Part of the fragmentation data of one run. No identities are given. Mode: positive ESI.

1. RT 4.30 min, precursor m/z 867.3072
mz 167.0697, i 100
mz 181.0485, i 86
mz 641.2234, i 69
mz 155.0830, i 48
mz 173.0602, i 39
mz 175.0739, i 39
mz 131.0461, i 36
mz 109.0673, i 29
mz 227.1777, i 28
mz 385.1263, i 28

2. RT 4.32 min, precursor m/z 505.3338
mz 505.3343, i 100
mz 261.1092, i 5
mz 267.1540, i 3
mz 419.2374, i 3
mz 268.0898, i 3
mz 181.0885, i 3
mz 503.2764, i 3
mz 214.2054, i 3
mz 215.1405, i 3
mz 153.0956, i 3

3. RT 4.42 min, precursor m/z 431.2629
mz 431.2614, i 100
mz 227.1293, i 22
mz 171.1037, i 17
mz 371.2354, i 17
mz 125.0993, i 16
mz 273.1585, i 15
mz 245.1383, i 15
mz 105.0700, i 14
mz 319.1557, i 14
mz 228.1314, i 12

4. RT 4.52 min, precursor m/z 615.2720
mz 319.1311, i 100
mz 320.1356, i 40
mz 613.3607, i 12
mz 229.0500, i 7
mz 321.1392, i 6
mz 321.1877, i 6
mz 321.1754, i 6
mz 230.0585, i 5
mz 495.1664, i 4
mz 403.2186, i 4

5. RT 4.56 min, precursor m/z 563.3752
mz 563.3729, i 100
mz 561.3331, i 14
mz 279.1651, i 7
mz 561.4097, i 6
mz 449.2887, i 5
mz 251.1262, i 4
mz 465.2915, i 4
mz 463.2666, i 4
mz 364.2401, i 3
mz 448.2730, i 3

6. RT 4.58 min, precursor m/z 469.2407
mz 469.2453, i 100
mz 133.0603, i 24
mz 207.0984, i 21
mz 105.0682, i 18
mz 225.1172, i 17
mz 101.0387, i 16
mz 213.1268, i 16
mz 346.2628, i 16
mz 275.1383, i 15
mz 144.0949, i 14

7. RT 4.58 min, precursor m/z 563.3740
mz 563.3730, i 100
mz 561.3397, i 15
mz 561.2946, i 9
mz 449.2812, i 7
mz 193.1209, i 7
mz 261.1064, i 6
mz 351.1852, i 6
mz 279.1561, i 5
mz 349.1975, i 5
mz 546.3492, i 5

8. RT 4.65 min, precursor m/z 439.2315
mz 439.2361, i 100
mz 437.2535, i 28
mz 436.2504, i 21
mz 437.2162, i 21
mz 436.2774, i 21
mz 437.2828, i 19
mz 155.0365, i 19
mz 123.0420, i 18
mz 241.1211, i 17
mz 123.0759, i 17

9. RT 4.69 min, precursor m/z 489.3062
mz 489.3027, i 100
mz 429.2551, i 17
mz 107.0809, i 15
mz 487.2762, i 12
mz 127.0114, i 11
mz 145.0195, i 10
mz 429.2684, i 10
mz 233.8983, i 10
mz 249.1399, i 9
mz 189.1285, i 9

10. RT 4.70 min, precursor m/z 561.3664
mz 559.3228, i 100
mz 227.1237, i 67
mz 447.3073, i 57
mz 335.2207, i 53
mz 377.2245, i 52
mz 139.0723, i 46
mz 305.1823, i 41
mz 447.2692, i 40
mz 177.0495, i 40
mz 431.2458, i 39

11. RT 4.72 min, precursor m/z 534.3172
mz 184.0733, i 100
mz 534.3121, i 27
mz 391.2029, i 23
mz 104.1094, i 20
mz 124.9948, i 19
mz 185.0783, i 18
mz 419.2316, i 17
mz 520.2472, i 16
mz 192.1063, i 16
mz 193.0868, i 15

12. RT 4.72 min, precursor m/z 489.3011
mz 489.2974, i 100
mz 487.2648, i 34
mz 277.1768, i 24
mz 245.1397, i 23
mz 417.2591, i 22
mz 269.1656, i 20
mz 317.1728, i 20
mz 261.1084, i 20
mz 137.0584, i 19
mz 267.1606, i 19

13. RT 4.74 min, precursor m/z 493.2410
mz 493.2404, i 100
mz 491.2906, i 24
mz 254.1256, i 19
mz 275.1458, i 18
mz 321.1680, i 17
mz 491.2416, i 16
mz 122.0545, i 15
mz 248.1091, i 15
mz 70.0432, i 14
mz 107.0501, i 14

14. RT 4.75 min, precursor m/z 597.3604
mz 597.3630, i 100
mz 409.2566, i 30
mz 353.2470, i 26
mz 245.1343, i 26
mz 170.1518, i 23
mz 267.1246, i 23
mz 594.3554, i 23
mz 153.0831, i 22
mz 380.2128, i 22
mz 353.2222, i 22

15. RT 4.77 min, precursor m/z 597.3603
mz 597.3597, i 100
mz 353.2220, i 10
mz 595.3323, i 10
mz 366.1428, i 9
mz 379.2054, i 8
mz 439.2113, i 6
mz 439.2352, i 6
mz 343.1806, i 6
mz 579.3436, i 6
mz 300.0735, i 6

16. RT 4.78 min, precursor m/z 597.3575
mz 597.3596, i 100
mz 595.3447, i 15
mz 439.2458, i 14
mz 309.2096, i 12
mz 225.0785, i 10
mz 419.2697, i 10
mz 193.1169, i 9
mz 353.2266, i 9
mz 421.2345, i 8
mz 331.1501, i 8

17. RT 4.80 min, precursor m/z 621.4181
mz 621.4116, i 100
mz 619.3819, i 26
mz 305.1302, i 11
mz 353.2202, i 9
mz 335.2188, i 9
mz 380.2056, i 8
mz 277.1773, i 8
mz 207.1002, i 7
mz 511.2420, i 7
mz 227.0588, i 7

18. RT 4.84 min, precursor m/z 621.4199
mz 621.4131, i 100
mz 619.3867, i 52
mz 335.2242, i 33
mz 351.2130, i 25
mz 257.1956, i 24
mz 323.1761, i 22
mz 336.2070, i 21
mz 421.2559, i 21
mz 293.1719, i 20
mz 604.3965, i 19

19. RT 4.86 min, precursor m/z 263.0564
mz 191.0004, i 100
mz 207.0330, i 97
mz 209.0124, i 46
mz 225.0449, i 40
mz 208.0283, i 22
mz 227.0421, i 19
mz 206.1887, i 19
mz 189.0264, i 18
mz 118.9937, i 17
mz 178.9661, i 15

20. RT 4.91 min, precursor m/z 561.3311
mz 561.3378, i 100
mz 559.3409, i 42
mz 559.3135, i 31
mz 475.3010, i 30
mz 419.2493, i 29
mz 503.3283, i 26
mz 227.1331, i 25
mz 209.1133, i 25
mz 149.0860, i 24
mz 461.2689, i 21

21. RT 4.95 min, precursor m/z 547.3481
mz 547.3459, i 100
mz 545.3497, i 31
mz 227.1314, i 28
mz 245.1425, i 22
mz 119.0861, i 17
mz 171.1044, i 17
mz 349.2190, i 17
mz 387.2356, i 15
mz 321.2299, i 15
mz 532.3367, i 15

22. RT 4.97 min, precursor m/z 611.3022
mz 611.3110, i 100
mz 423.1954, i 55
mz 609.3491, i 29
mz 609.3661, i 21
mz 437.2211, i 20
mz 351.1847, i 17
mz 171.1005, i 16
mz 227.1249, i 15
mz 227.0611, i 14
mz 609.3398, i 14

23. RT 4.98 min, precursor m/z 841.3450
mz 781.3235, i 100
mz 721.3150, i 91
mz 227.1372, i 85
mz 107.0829, i 80
mz 339.1934, i 78
mz 385.2163, i 70
mz 661.2731, i 68
mz 183.1064, i 66
mz 482.2093, i 66
mz 837.4410, i 66

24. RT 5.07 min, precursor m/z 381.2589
mz 381.2617, i 100
mz 171.0628, i 20
mz 170.9881, i 16
mz 310.2934, i 11
mz 132.8912, i 10
mz 97.0203, i 10
mz 147.0969, i 10
mz 220.1396, i 9
mz 186.1436, i 9
mz 237.1517, i 9

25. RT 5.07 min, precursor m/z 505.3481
mz 505.3521, i 100
mz 503.3375, i 76
mz 317.1782, i 41
mz 487.3535, i 23
mz 485.3140, i 22
mz 349.1994, i 20
mz 278.1755, i 18
mz 293.2077, i 17
mz 318.1690, i 17
mz 180.9579, i 16

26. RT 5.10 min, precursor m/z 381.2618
mz 381.2633, i 100
mz 171.0612, i 55
mz 173.0740, i 28
mz 144.0928, i 11
mz 107.0891, i 11
mz 162.1857, i 11
mz 138.0939, i 11
mz 261.1038, i 11
mz 196.0769, i 10
mz 338.0249, i 10

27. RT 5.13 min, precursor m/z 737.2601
mz 737.2509, i 100
mz 543.2063, i 35
mz 177.0582, i 26
mz 735.4158, i 17
mz 357.1945, i 14
mz 323.1541, i 14
mz 735.3736, i 13
mz 275.1982, i 13
mz 565.2982, i 13
mz 411.2231, i 13

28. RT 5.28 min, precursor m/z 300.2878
mz 284.1631, i 100
mz 285.1646, i 26
mz 186.0581, i 18
mz 242.1147, i 12
mz 186.0891, i 10
mz 256.1695, i 10
mz 211.1001, i 10
mz 240.1435, i 10
mz 200.0688, i 9
mz 227.0911, i 8

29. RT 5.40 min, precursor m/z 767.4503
mz 767.4554, i 100
mz 579.3431, i 56
mz 765.4576, i 39
mz 161.0988, i 29
mz 119.0851, i 25
mz 125.0992, i 25
mz 437.2090, i 25
mz 381.2463, i 23
mz 411.2501, i 22
mz 353.2344, i 22

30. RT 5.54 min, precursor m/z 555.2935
mz 155.0106, i 100
mz 98.9823, i 60
mz 125.0994, i 27
mz 381.2186, i 25
mz 95.0898, i 23
mz 105.0881, i 19
mz 171.1022, i 19
mz 252.1277, i 19
mz 137.0994, i 18
mz 313.2695, i 18

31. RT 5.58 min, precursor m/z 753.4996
mz 753.5006, i 100
mz 184.0699, i 30
mz 751.4553, i 21
mz 429.2548, i 14
mz 249.1283, i 12
mz 126.1046, i 12
mz 169.0539, i 11
mz 351.2250, i 11
mz 371.1192, i 11
mz 567.3080, i 11

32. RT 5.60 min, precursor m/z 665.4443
mz 665.4484, i 100
mz 341.1661, i 14
mz 365.1396, i 14
mz 663.4115, i 13
mz 351.1169, i 12
mz 99.0503, i 11
mz 135.0802, i 11
mz 663.3263, i 10
mz 95.0039, i 10
mz 403.2374, i 10

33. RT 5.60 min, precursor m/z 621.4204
mz 621.4186, i 100
mz 619.3633, i 17
mz 619.4059, i 13
mz 618.4485, i 10
mz 619.4557, i 9
mz 305.2079, i 7
mz 331.2131, i 7
mz 154.8340, i 7
mz 323.1592, i 7
mz 369.1877, i 7

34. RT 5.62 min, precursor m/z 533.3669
mz 533.3672, i 100
mz 531.3659, i 19
mz 293.2108, i 5
mz 265.1606, i 4
mz 319.1552, i 4
mz 345.2318, i 4
mz 393.2296, i 4
mz 526.3216, i 4
mz 119.0833, i 4
mz 311.2581, i 4

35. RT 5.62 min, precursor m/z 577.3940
mz 577.3953, i 100
mz 335.2249, i 10
mz 347.2720, i 7
mz 575.3430, i 6
mz 275.1234, i 6
mz 575.3977, i 6
mz 239.1176, i 6
mz 252.2110, i 6
mz 264.0272, i 6
mz 293.2168, i 6

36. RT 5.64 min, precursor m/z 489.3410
mz 489.3393, i 100
mz 487.2929, i 19
mz 487.3358, i 9
mz 365.1487, i 6
mz 349.2039, i 5
mz 261.1067, i 5
mz 264.1013, i 5
mz 201.1186, i 5
mz 91.0609, i 4
mz 139.0165, i 4

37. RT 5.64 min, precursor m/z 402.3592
mz 283.2653, i 100
mz 284.2698, i 22
mz 402.3541, i 6
mz 95.0873, i 5
mz 107.0463, i 5
mz 257.1101, i 5
mz 134.9971, i 5
mz 316.0720, i 5
mz 145.1050, i 5
mz 165.0195, i 5

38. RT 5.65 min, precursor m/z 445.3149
mz 445.3116, i 100
mz 265.8946, i 7
mz 169.1033, i 6
mz 433.1507, i 6
mz 209.9870, i 6
mz 258.0771, i 6
mz 184.0338, i 6
mz 363.2001, i 6
mz 174.1149, i 5
mz 255.9349, i 5

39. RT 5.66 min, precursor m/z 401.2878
mz 401.2859, i 100
mz 283.2613, i 80
mz 285.2742, i 12
mz 284.2684, i 11
mz 152.9934, i 7
mz 399.2517, i 7
mz 301.1877, i 7
mz 309.1490, i 7
mz 188.0930, i 6
mz 295.1550, i 6

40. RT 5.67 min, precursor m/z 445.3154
mz 445.3160, i 100
mz 157.1035, i 11
mz 175.0394, i 11
mz 367.3022, i 10
mz 129.0703, i 10
mz 204.9772, i 10
mz 272.1602, i 9
mz 353.9655, i 9
mz 103.0073, i 9
mz 105.0781, i 9

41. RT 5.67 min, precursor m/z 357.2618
mz 357.2606, i 100
mz 148.1105, i 24
mz 149.1491, i 13
mz 149.1198, i 11
mz 166.0989, i 10
mz 157.0686, i 10
mz 145.0853, i 9
mz 182.1179, i 9
mz 227.0614, i 9
mz 189.0202, i 9

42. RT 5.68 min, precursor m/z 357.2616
mz 357.2632, i 100
mz 341.1354, i 23
mz 323.1436, i 23
mz 134.0948, i 22
mz 131.0681, i 21
mz 148.1085, i 18
mz 270.2375, i 18
mz 149.1188, i 16
mz 163.1139, i 14
mz 235.0188, i 14

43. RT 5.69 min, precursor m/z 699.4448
mz 699.4410, i 100
mz 371.1614, i 14
mz 317.1799, i 13
mz 697.4076, i 13
mz 511.3268, i 12
mz 407.2210, i 12
mz 696.4259, i 10
mz 387.2290, i 10
mz 335.1884, i 9
mz 184.0762, i 9

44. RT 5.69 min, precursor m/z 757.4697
mz 757.4698, i 100
mz 184.0740, i 14
mz 225.0700, i 11
mz 357.1361, i 10
mz 755.4434, i 9
mz 755.4800, i 9
mz 754.4572, i 9
mz 227.1257, i 8
mz 507.2845, i 8
mz 508.3067, i 8

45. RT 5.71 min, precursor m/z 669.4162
mz 669.4196, i 100
mz 155.0658, i 13
mz 365.1371, i 11
mz 331.1494, i 11
mz 667.4069, i 10
mz 329.2249, i 9
mz 325.1507, i 8
mz 243.1123, i 7
mz 598.3563, i 7
mz 200.1056, i 7

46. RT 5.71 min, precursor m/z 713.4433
mz 713.4437, i 100
mz 365.1376, i 44
mz 371.1629, i 39
mz 366.1420, i 34
mz 367.1428, i 25
mz 372.1751, i 22
mz 368.1431, i 19
mz 127.0353, i 10
mz 287.1383, i 9
mz 710.4324, i 9

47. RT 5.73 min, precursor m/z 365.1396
mz 365.1352, i 100
mz 105.0313, i 12
mz 327.1997, i 10
mz 119.0834, i 10
mz 189.0658, i 10
mz 123.0495, i 9
mz 157.9819, i 9
mz 165.0242, i 9
mz 56.0297, i 8
mz 137.0096, i 8

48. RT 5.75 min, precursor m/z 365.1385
mz 365.1389, i 100
mz 105.0383, i 17
mz 240.1190, i 10
mz 147.1162, i 10
mz 181.1130, i 10
mz 152.1388, i 10
mz 178.9985, i 10
mz 204.9773, i 10
mz 106.0608, i 9
mz 185.1303, i 9

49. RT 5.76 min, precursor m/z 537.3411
mz 537.3418, i 100
mz 171.0620, i 11
mz 111.0409, i 10
mz 173.1360, i 9
mz 365.1422, i 9
mz 425.2064, i 9
mz 277.1782, i 8
mz 535.3306, i 8
mz 186.0812, i 7
mz 267.1493, i 6

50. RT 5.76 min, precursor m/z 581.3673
mz 581.3683, i 100
mz 365.1352, i 17
mz 367.1461, i 15
mz 291.1810, i 13
mz 549.3206, i 11
mz 579.3474, i 11
mz 214.1157, i 10
mz 187.1079, i 9
mz 122.0458, i 9
mz 173.0379, i 9

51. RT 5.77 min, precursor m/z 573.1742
mz 573.1762, i 100
mz 571.3860, i 7
mz 381.0997, i 5
mz 233.0798, i 4
mz 451.1278, i 4
mz 382.0959, i 4
mz 571.3566, i 4
mz 365.1332, i 4
mz 399.2453, i 3
mz 149.0565, i 3

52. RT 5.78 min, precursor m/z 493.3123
mz 493.3151, i 100
mz 184.0723, i 20
mz 383.1551, i 8
mz 461.3105, i 7
mz 183.1067, i 7
mz 174.1460, i 6
mz 119.0917, i 6
mz 276.2849, i 6
mz 227.1722, i 6
mz 421.2119, i 6

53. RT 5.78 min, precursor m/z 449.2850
mz 449.2907, i 100
mz 195.0454, i 11
mz 447.2681, i 11
mz 110.1125, i 11
mz 184.1252, i 10
mz 111.0451, i 10
mz 232.1593, i 10
mz 133.0332, i 10
mz 175.1578, i 10
mz 389.2770, i 10

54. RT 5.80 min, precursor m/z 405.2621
mz 405.2615, i 100
mz 403.2852, i 18
mz 167.0742, i 18
mz 265.2169, i 14
mz 335.2491, i 14
mz 225.0435, i 13
mz 283.2774, i 13
mz 402.3730, i 13
mz 91.0567, i 12
mz 292.1260, i 12

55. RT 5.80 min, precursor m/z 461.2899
mz 461.2954, i 100
mz 459.3162, i 30
mz 459.3477, i 22
mz 367.0700, i 19
mz 377.1771, i 19
mz 124.1217, i 18
mz 415.3473, i 17
mz 351.2234, i 16
mz 459.2814, i 14
mz 345.1956, i 13

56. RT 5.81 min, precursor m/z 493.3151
mz 493.3128, i 100
mz 237.1120, i 15
mz 155.1136, i 15
mz 416.2880, i 15
mz 247.2175, i 14
mz 176.1501, i 13
mz 183.1256, i 13
mz 184.1226, i 13
mz 279.9660, i 13
mz 353.1880, i 13

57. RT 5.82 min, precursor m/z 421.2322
mz 321.1432, i 100
mz 203.0426, i 56
mz 322.1529, i 29
mz 261.2292, i 26
mz 108.0192, i 24
mz 406.3228, i 23
mz 374.7167, i 23
mz 240.2204, i 21
mz 184.0711, i 21
mz 123.0891, i 19

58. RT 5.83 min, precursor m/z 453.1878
mz 453.1918, i 100
mz 331.1498, i 53
mz 450.3050, i 42
mz 451.2842, i 37
mz 105.0336, i 33
mz 105.0678, i 23
mz 107.0834, i 21
mz 139.1310, i 21
mz 289.0985, i 19
mz 417.2612, i 19

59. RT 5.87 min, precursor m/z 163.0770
mz 105.0340, i 100
mz 106.0360, i 17
mz 163.0754, i 12
mz 131.0588, i 10
mz 80.8947, i 10
mz 120.0765, i 7
mz 132.0532, i 7
mz 72.0897, i 6
mz 108.1286, i 3

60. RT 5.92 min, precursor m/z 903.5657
mz 903.5668, i 100
mz 119.0877, i 7
mz 817.4634, i 6
mz 463.2820, i 6
mz 523.2720, i 6
mz 647.2637, i 5
mz 365.1346, i 5
mz 565.2424, i 5
mz 325.1745, i 5
mz 127.0359, i 5

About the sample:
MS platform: maXis
Study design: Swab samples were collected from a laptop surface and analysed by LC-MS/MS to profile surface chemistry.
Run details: run type: blank
Data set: laptop v3
